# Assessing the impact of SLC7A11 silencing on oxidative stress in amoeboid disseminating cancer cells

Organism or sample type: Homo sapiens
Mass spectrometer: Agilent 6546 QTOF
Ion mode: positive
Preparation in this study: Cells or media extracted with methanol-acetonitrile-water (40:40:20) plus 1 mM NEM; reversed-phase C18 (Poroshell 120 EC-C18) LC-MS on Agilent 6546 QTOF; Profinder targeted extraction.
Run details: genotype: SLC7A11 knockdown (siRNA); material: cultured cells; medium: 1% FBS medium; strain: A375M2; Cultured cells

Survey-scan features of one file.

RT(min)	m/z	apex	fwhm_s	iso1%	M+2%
3.54	134.032	5.6e3	4	-	-
3.55	343.232	2.6e4	8	-	-
3.55	200.139	1.9e4	7	13	-
3.55	281.123	1.8e4	4	-	-
3.55	862.058	1.5e4	5	26	-
3.55	313.222	1.4e4	5	-	-
3.55	158.117	1.2e4	6	-	-
3.55	150.077	1.0e4	5	-	-
3.55	119.035	1.0e4	7	-	-
3.55	465.983	1.0e4	6	98	-
3.55	444.029	9.7e3	5	-	-
3.55	702.067	9.5e3	5	-	-
3.55	101.059	8.7e3	5	-	-
3.55	130.086	8.7e3	5	-	-
3.55	235.118	8.6e3	5	-	-
3.55	371.227	8.0e3	6	-	-
3.55	167.092	7.7e3	4	-	-
3.55	102.054	7.5e3	14	-	-
3.55	405.208	7.1e3	5	-	-
3.55	580.018	7.0e3	5	-	-
3.55	487.993	6.9e3	6	-	-
3.55	100.075	6.9e3	5	-	-
3.55	766.036	5.5e3	5	-	-
3.55	565.964	5.3e3	5	-	-
3.57	183.112	2.5e4	6	-	-
3.57	150.054	2.3e4	7	-	-
3.57	155.081	1.9e4	7	-	-
3.57	214.154	1.8e4	5	-	-
3.57	884.040	1.4e4	5	37	-
3.57	252.169	1.3e4	5	21	-
3.57	250.092	1.3e4	6	-	-
3.57	115.122	1.1e4	5	-	-
3.57	828.036	7.3e3	6	-	-
3.57	806.053	7.1e3	7	47	-
3.57	602.002	6.0e3	4	-	-
3.57	110.059	5.8e3	8	-	-
3.57	928.004	5.8e3	6	-	-
3.57	181.096	5.3e3	5	-	-
3.57	906.021	5.2e3	5	-	-
3.59	229.153	2.2e4	5	14	-
3.59	122.059	1.0e4	8	-	-
3.59	102.091	9.9e3	6	-	-
3.59	561.943	9.4e3	14	-	-
3.59	294.141	7.9e3	6	-	-
3.59	178.086	6.3e3	9	-	-
3.59	355.232	6.2e3	6	-	-
3.60	314.206	1.7e4	5	17	-
3.60	583.925	1.0e4	17	-	-
3.60	330.201	8.8e3	4	-	-
3.60	567.930	5.5e3	19	-	-
3.60	262.127	5.4e3	8	-	-
3.60	344.236	5.3e3	9	-	-
3.62	164.929	2.0e4	12	-	-
3.62	123.067	1.7e4	5	-	-
3.62	248.148	9.8e3	6	17	-
3.62	105.044	9.6e3	6	-	-
3.62	178.992	6.4e3	10	-	-
3.62	611.923	5.6e3	10	-	-
3.64	200.973	1.4e4	8	-	-
3.64	107.072	7.1e3	7	-	-
3.64	137.046	6.2e3	8	-	-
3.65	138.065	1.4e4	8	-	-
3.65	158.153	8.8e3	8	-	-
3.65	156.076	8.0e3	7	-	-
3.65	424.099	7.8e3	6	-	-
3.65	362.874	7.1e3	18	-	-
3.65	162.049	6.5e3	15	-	-
3.65	446.082	6.3e3	8	-	-
3.65	334.875	5.8e3	28	-	-
3.65	263.060	5.4e3	8	-	-
3.67	212.974	9.3e3	14	-	-
3.67	224.905	9.2e3	29	-	-
3.67	130.097	8.6e3	7	-	-
3.67	283.139	7.1e3	5	-	-
3.69	241.078	1.8e4	7	14	-
3.69	241.117	1.6e4	7	13	-
3.69	219.097	9.4e3	7	-	-
3.69	258.120	6.9e3	16	-	-
3.69	184.060	6.6e3	7	-	-
3.69	184.082	5.6e3	14	-	-
3.69	320.932	5.5e3	8	-	-
3.70	124.999	2.2e4	23	-	-
3.72	462.843	7.8e3	24	-	-
3.74	385.073	2.0e4	7	17	-
3.74	136.931	1.5e4	33	-	-
3.74	264.898	1.3e4	17	-	-
3.79	206.054	9.3e3	27	-	-
3.79	203.052	7.8e3	25	-	-
3.79	236.909	5.8e3	46	-	-
3.80	220.018	2.0e4	17	-	-
3.80	242.000	1.7e4	12	-	-
3.80	280.091	1.6e4	26	13	-
3.80	922.005	1.5e4	28	-	-
3.80	440.861	1.1e4	34	-	-
3.80	134.044	7.4e3	11	-	-
3.80	214.010	6.5e3	21	-	-
3.82	202.924	1.9e4	220	-	-
3.82	411.946	1.2e4	21	-	-
3.82	331.996	7.1e3	13	-	-
3.82	439.945	6.2e3	14	-	-
3.85	221.018	8.2e3	23	-	-
3.85	433.928	7.4e3	16	-	-
3.87	203.222	7.1e3	15	-	-
3.90	102.942	6.9e3	25	-	-
3.90	450.811	5.7e3	24	-	-
3.92	428.828	1.1e4	21	-	-
3.95	456.826	8.1e3	29	-	-
3.95	121.050	7.0e3	18	-	-
3.95	278.905	5.4e3	14	-	-
3.97	102.925	1.0e4	19	-	-
3.97	109.991	6.5e3	18	-	-
3.99	180.929	9.2e3	24	-	-
3.99	312.893	6.5e3	31	-	-
4.02	434.844	1.3e4	29	-	-
4.02	418.878	1.2e4	35	-	-
4.02	258.881	7.0e3	30	-	-
4.04	246.934	7.8e3	17	-	-
4.04	273.038	5.5e3	8	-	-
4.05	252.143	7.2e3	20	-	-
4.07	374.893	1.1e4	15	22	-
4.10	352.909	2.0e4	12	11	-
4.12	136.024	5.3e3	7	-	-
4.14	368.875	1.4e4	10	-	-
4.14	314.950	8.8e3	9	-	-
4.15	182.963	8.0e3	14	-	-
4.15	292.957	6.4e3	9	-	-
4.15	176.946	5.7e3	11	-	-
4.17	389.965	2.1e4	6	-	-
4.17	330.011	1.4e4	5	-	-
4.17	428.925	1.4e4	7	-	-
4.17	192.997	1.1e4	7	22	-
4.17	390.965	9.8e3	6	-	-
4.17	254.997	7.6e3	5	-	-
4.17	211.007	7.0e3	5	-	-
4.17	330.940	6.9e3	13	-	-
4.17	167.018	6.7e3	8	-	-
4.17	258.979	6.7e3	7	-	-
4.17	456.924	6.2e3	7	-	-
4.17	373.987	6.1e3	6	-	-
4.17	444.891	5.9e3	7	-	-
4.19	248.031	1.7e4	4	-	-
4.19	406.028	1.7e4	4	-	-
4.19	118.086	1.6e4	6	-	-
4.19	241.078	1.3e4	6	-	-
4.19	138.065	1.3e4	5	-	-
4.19	341.109	1.1e4	5	-	-
4.19	396.895	9.9e3	64	-	-
4.19	128.034	9.7e3	6	-	-
4.19	230.988	9.0e3	6	-	-
4.19	123.066	8.8e3	4	-	-
4.19	170.012	8.7e3	6	-	-
4.19	331.014	8.4e3	5	-	-
4.19	111.007	7.8e3	6	-	-
4.19	434.942	7.7e3	8	-	-
4.19	407.041	7.6e3	4	-	-
4.19	100.010	7.5e3	9	-	-
4.19	145.049	6.4e3	4	-	-
4.19	451.004	6.2e3	7	-	-
4.19	392.955	5.8e3	4	-	-
4.19	390.051	5.8e3	7	-	-
4.19	444.988	5.5e3	4	-	-
4.19	144.101	5.5e3	7	-	-
4.19	389.049	5.5e3	7	-	-
4.19	304.014	5.2e3	4	-	-
4.20	481.041	2.6e4	4	20	-
4.20	363.091	2.2e4	5	-	-
4.20	105.000	2.1e4	4	-	-
4.20	204.032	1.9e4	5	-	-
4.20	250.037	1.7e4	4	-	-
4.20	470.994	1.6e4	8	-	-
4.20	112.021	1.5e4	4	-	-
4.20	272.019	1.4e4	4	-	-
4.20	449.009	1.4e4	5	-	-
4.20	423.006	1.4e4	5	-	-
4.20	272.159	1.3e4	6	-	-
4.20	106.065	1.3e4	5	-	-
4.20	139.023	1.3e4	6	-	-
4.20	140.016	1.1e4	5	-	-
4.20	209.127	1.1e4	5	-	-
4.20	405.026	9.7e3	12	-	-
4.20	464.062	9.6e3	5	-	-
4.20	158.153	8.9e3	5	-	-
4.20	158.026	8.0e3	4	-	-
4.20	230.980	7.7e3	7	-	-
4.20	229.154	7.6e3	5	-	-
4.20	509.040	7.6e3	5	-	-
4.20	110.071	7.4e3	7	-	-
4.20	124.990	7.0e3	5	-	-
4.20	368.973	6.9e3	6	-	-
4.20	465.067	6.8e3	5	-	-
4.20	108.044	5.6e3	6	-	-
4.22	284.007	2.3e4	5	-	-
4.22	523.109	1.2e4	6	25	24
4.22	492.977	9.7e3	10	-	-
4.22	311.006	9.1e3	10	-	-
4.22	183.112	8.7e3	8	-	-
4.22	567.074	8.5e3	6	-	-
4.22	116.070	8.2e3	7	-	-
4.22	235.074	6.0e3	8	-	-
4.22	545.095	5.8e3	6	-	-
